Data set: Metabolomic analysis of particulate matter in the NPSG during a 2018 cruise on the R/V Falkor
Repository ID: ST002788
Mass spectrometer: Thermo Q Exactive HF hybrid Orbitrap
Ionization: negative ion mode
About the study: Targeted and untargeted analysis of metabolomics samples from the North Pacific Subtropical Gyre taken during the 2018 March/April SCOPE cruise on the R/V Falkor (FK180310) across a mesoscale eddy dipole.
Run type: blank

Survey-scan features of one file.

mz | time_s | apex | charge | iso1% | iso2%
68.013 | 1182 | 1.1e6 | - | - | -
83.024 | 1183 | 2.8e6 | - | - | -
65.013 | 1183 | 9.3e5 | - | - | -
246.930 | 1184 | 4.7e6 | - | - | -
524.831 | 1185 | 1.1e6 | - | - | -
418.866 | 1186 | 2.5e6 | - | - | -
61.001 | 1186 | 8.4e5 | - | - | -
91.029 | 1190 | 1.5e6 | - | - | -
105.045 | 1190 | 8.5e5 | - | - | -
250.921 | 1192 | 2.3e6 | 2 | 22 | -
410.368 | 1192 | 1.1e6 | - | - | -
356.885 | 1193 | 3.9e6 | 2 | 26 | -
283.906 | 1193 | 1.9e6 | - | - | -
442.851 | 1193 | 1.7e6 | - | - | -
303.903 | 1194 | 3.9e6 | 2 | 20 | -
336.889 | 1194 | 3.8e6 | 2 | 26 | -
389.871 | 1194 | 3.2e6 | 2 | 25 | -
61.001 | 1197 | 1.1e6 | - | - | -
60.983 | 1198 | 1.0e6 | - | - | -
409.867 | 1200 | 3.7e6 | - | - | -
148.051 | 1200 | 9.4e5 | - | - | -
568.814 | 1201 | 1.9e6 | - | - | -
291.896 | 1205 | 1.1e6 | - | - | -
495.836 | 1206 | 2.8e6 | 2 | 32 | -
462.850 | 1206 | 2.7e6 | 2 | 31 | -
134.035 | 1207 | 8.3e5 | - | - | -
106.040 | 1207 | 6.6e6 | - | - | -
515.832 | 1207 | 2.8e6 | - | - | -
621.794 | 1207 | 1.6e6 | - | - | -
68.013 | 1207 | 9.1e5 | - | - | -
548.817 | 1217 | 2.2e6 | - | - | -
145.051 | 1220 | 1.3e6 | - | - | -
60.983 | 1220 | 1.0e6 | - | - | -
148.051 | 1220 | 9.2e5 | - | - | -
162.959 | 1221 | 9.8e7 | 1 | 1 | -
202.952 | 1221 | 3.2e6 | - | - | -
106.040 | 1222 | 8.3e6 | 1 | 5 | -
83.024 | 1222 | 3.7e6 | - | - | -
109.040 | 1222 | 2.7e6 | - | - | -
68.013 | 1222 | 2.1e6 | - | - | -
